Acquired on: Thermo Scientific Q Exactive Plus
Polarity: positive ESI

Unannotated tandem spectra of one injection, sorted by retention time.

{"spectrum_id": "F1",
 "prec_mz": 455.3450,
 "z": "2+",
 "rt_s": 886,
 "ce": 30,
 "ions": [[636.416,27.22],[578.374,22.61],[177.112,14.72],[141.164,14.26],[133.086,58.98],[117.091,23.44],[89.060,100.00],[87.044,21.48],[85.101,92.63],[71.086,85.69]]}

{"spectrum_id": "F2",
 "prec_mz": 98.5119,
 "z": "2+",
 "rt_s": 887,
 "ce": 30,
 "ions": [[85.821,27.00],[84.665,23.66],[75.990,31.62],[67.941,100.00],[67.937,70.70],[54.198,22.18],[54.063,24.54],[53.573,24.61]]}

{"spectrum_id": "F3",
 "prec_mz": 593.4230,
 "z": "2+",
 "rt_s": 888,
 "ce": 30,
 "ions": [[593.422,6.68],[233.175,7.51],[203.128,7.07],[175.133,14.23],[117.091,28.64],[115.075,15.97],[101.060,12.62],[99.080,6.12],[89.060,14.49],[87.044,100.00]]}

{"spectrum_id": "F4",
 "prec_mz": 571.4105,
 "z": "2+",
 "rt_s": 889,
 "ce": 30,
 "ions": [[237.075,13.34],[233.174,6.14],[203.128,6.41],[175.133,11.74],[133.086,11.61],[117.091,25.15],[115.075,9.96],[89.060,15.77],[87.044,100.00],[85.101,8.83]]}

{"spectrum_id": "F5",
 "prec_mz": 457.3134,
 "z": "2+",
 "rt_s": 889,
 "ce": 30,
 "ions": [[457.312,100.00],[405.891,0.71],[296.224,0.71],[264.517,0.70],[162.782,0.78],[105.392,0.71],[97.497,0.69],[85.101,0.86],[71.086,0.82],[66.246,0.78]]}

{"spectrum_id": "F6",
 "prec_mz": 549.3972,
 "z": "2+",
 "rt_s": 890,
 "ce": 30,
 "ions": [[233.176,6.85],[203.128,6.27],[175.133,12.10],[117.091,23.65],[115.075,11.22],[101.060,6.48],[99.080,4.95],[97.424,9.69],[89.060,8.44],[87.044,100.00]]}

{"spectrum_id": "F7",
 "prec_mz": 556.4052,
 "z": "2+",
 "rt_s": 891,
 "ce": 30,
 "ions": [[233.175,32.69],[175.133,51.12],[133.086,23.36],[131.070,72.12],[117.091,100.00],[115.075,72.90],[101.060,15.49],[89.060,38.96],[87.044,51.12],[85.101,20.61]]}

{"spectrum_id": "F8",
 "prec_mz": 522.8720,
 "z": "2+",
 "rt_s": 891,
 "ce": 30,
 "ions": [[853.586,48.34],[795.543,72.46],[737.502,65.67],[679.458,44.60],[389.250,32.86],[233.174,29.37],[186.124,61.08],[175.133,44.24],[117.091,100.00],[81.031,40.36]]}

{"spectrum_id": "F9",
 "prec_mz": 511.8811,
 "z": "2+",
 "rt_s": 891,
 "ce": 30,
 "ions": [[233.175,27.69],[175.133,41.33],[117.091,100.00],[115.075,32.20],[108.085,12.48],[101.060,19.62],[99.080,13.31],[89.060,20.83],[87.044,34.11],[85.101,18.46]]}

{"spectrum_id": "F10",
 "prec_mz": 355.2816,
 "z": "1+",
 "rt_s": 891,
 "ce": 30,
 "ions": [[355.282,100.00],[149.879,0.71]]}

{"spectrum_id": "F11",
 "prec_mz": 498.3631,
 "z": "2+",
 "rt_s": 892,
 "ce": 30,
 "ions": [[233.175,45.48],[175.133,52.59],[133.086,43.70],[117.091,100.00],[115.076,59.72],[101.060,31.93],[97.424,31.03],[89.060,74.80],[87.044,53.91],[85.101,44.60]]}

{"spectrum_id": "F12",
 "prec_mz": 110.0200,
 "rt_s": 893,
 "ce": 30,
 "ions": [[91.291,80.57],[83.304,86.62],[78.652,82.23],[59.928,90.72],[59.400,100.00],[57.677,80.27]]}

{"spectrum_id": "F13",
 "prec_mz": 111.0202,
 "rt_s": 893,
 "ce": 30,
 "ions": [[97.423,100.00],[88.013,83.74],[54.634,98.93]]}

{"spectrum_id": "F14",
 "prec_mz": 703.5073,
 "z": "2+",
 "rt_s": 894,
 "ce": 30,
 "ions": [[1040.729,14.11],[703.510,22.27],[233.175,26.12],[193.049,15.91],[177.112,16.70],[175.133,61.62],[133.086,40.55],[117.091,100.00],[115.075,53.32],[110.036,16.88]]}

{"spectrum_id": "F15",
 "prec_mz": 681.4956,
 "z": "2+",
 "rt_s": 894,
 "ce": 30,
 "ions": [[996.703,13.23],[681.493,14.56],[233.175,31.03],[193.049,13.16],[175.133,53.42],[133.086,30.00],[117.091,100.00],[115.075,40.28],[110.036,14.31],[101.060,19.14]]}

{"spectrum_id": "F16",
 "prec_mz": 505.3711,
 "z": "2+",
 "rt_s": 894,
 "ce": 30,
 "ions": [[760.536,10.46],[407.299,8.11],[233.175,23.54],[175.133,37.28],[117.091,94.04],[115.075,19.42],[101.096,7.55],[101.060,46.70],[99.080,10.27],[87.044,100.00]]}

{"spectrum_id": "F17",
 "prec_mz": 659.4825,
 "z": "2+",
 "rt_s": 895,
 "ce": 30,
 "ions": [[291.216,11.07],[233.175,25.78],[175.133,56.45],[157.122,11.24],[133.086,29.47],[117.091,100.00],[115.075,40.75],[110.036,12.30],[101.060,19.92],[99.080,10.10]]}

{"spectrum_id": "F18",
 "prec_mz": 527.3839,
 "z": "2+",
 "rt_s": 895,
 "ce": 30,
 "ions": [[510.410,6.35],[237.076,9.52],[233.174,9.99],[175.133,10.51],[117.091,24.11],[115.075,13.23],[97.424,8.80],[89.060,7.27],[87.044,100.00],[85.101,10.06]]}

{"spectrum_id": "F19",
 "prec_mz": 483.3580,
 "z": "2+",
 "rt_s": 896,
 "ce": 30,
 "ions": [[466.381,10.96],[233.175,6.72],[175.133,8.73],[117.091,16.76],[115.076,5.78],[101.060,100.00],[89.060,7.04],[87.044,17.03],[85.101,5.89],[71.086,6.82]]}

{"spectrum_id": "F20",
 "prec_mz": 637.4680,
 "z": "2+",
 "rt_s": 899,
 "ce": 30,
 "ions": [[966.692,14.36],[908.651,14.81],[291.217,15.58],[233.175,33.62],[175.133,56.25],[133.086,15.16],[117.091,100.00],[115.075,49.98],[101.060,14.15],[89.060,23.12]]}

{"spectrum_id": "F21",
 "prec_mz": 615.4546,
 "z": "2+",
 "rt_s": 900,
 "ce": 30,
 "ions": [[233.174,22.52],[175.133,51.27],[157.122,12.15],[133.086,16.42],[117.091,100.00],[115.075,36.06],[101.060,14.84],[99.080,11.63],[89.060,15.61],[87.044,30.66]]}

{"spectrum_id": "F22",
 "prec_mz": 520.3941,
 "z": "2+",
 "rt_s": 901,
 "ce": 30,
 "ions": [[291.216,23.62],[233.175,58.06],[204.154,21.68],[175.133,75.63],[157.122,22.20],[117.091,100.00],[115.075,68.07],[108.086,23.80],[99.080,24.00],[87.044,58.06]]}

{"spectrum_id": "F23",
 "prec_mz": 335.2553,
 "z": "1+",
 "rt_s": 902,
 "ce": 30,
 "ions": [[335.255,100.00],[68.029,0.83]]}

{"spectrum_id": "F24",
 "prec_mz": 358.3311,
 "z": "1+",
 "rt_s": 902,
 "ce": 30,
 "ions": [[260.681,81.10],[192.796,100.00],[141.981,68.46],[134.650,81.30],[80.411,70.17],[62.928,71.04]]}

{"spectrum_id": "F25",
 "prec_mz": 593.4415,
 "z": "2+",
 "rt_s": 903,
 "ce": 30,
 "ions": [[878.641,10.41],[291.216,10.98],[233.175,36.84],[175.133,55.13],[157.122,9.83],[117.091,100.00],[115.075,36.99],[101.060,18.57],[97.424,11.40],[87.044,21.02]]}

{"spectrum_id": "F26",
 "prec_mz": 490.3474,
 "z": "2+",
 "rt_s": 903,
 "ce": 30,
 "ions": [[395.264,4.41],[203.128,6.92],[175.133,6.26],[117.091,12.84],[115.076,7.08],[101.096,4.54],[99.080,5.00],[97.426,3.71],[87.044,100.00],[68.142,5.38]]}

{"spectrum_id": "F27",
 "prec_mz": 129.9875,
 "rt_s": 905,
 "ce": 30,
 "ions": [[102.349,12.40],[97.422,42.82],[67.911,100.00]]}

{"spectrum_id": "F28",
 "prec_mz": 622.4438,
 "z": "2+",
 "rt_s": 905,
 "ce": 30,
 "ions": [[622.436,15.10],[344.316,6.88],[233.175,6.84],[175.133,15.76],[133.086,11.93],[117.091,33.69],[115.075,17.35],[101.060,9.51],[89.060,14.86],[87.044,100.00]]}

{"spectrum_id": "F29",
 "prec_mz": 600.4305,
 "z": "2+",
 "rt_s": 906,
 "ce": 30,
 "ions": [[344.316,13.76],[283.263,26.81],[233.175,8.94],[203.128,7.81],[175.132,12.72],[133.086,8.72],[117.091,29.54],[115.075,13.00],[89.060,12.39],[87.044,100.00]]}

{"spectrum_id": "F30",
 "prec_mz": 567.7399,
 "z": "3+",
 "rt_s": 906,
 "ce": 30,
 "ions": [[1684.051,20.12],[680.439,26.17],[622.399,21.63],[564.369,20.74],[547.335,26.66],[233.174,45.26],[177.112,49.37],[175.133,100.00],[133.086,87.84],[117.091,88.43]]}
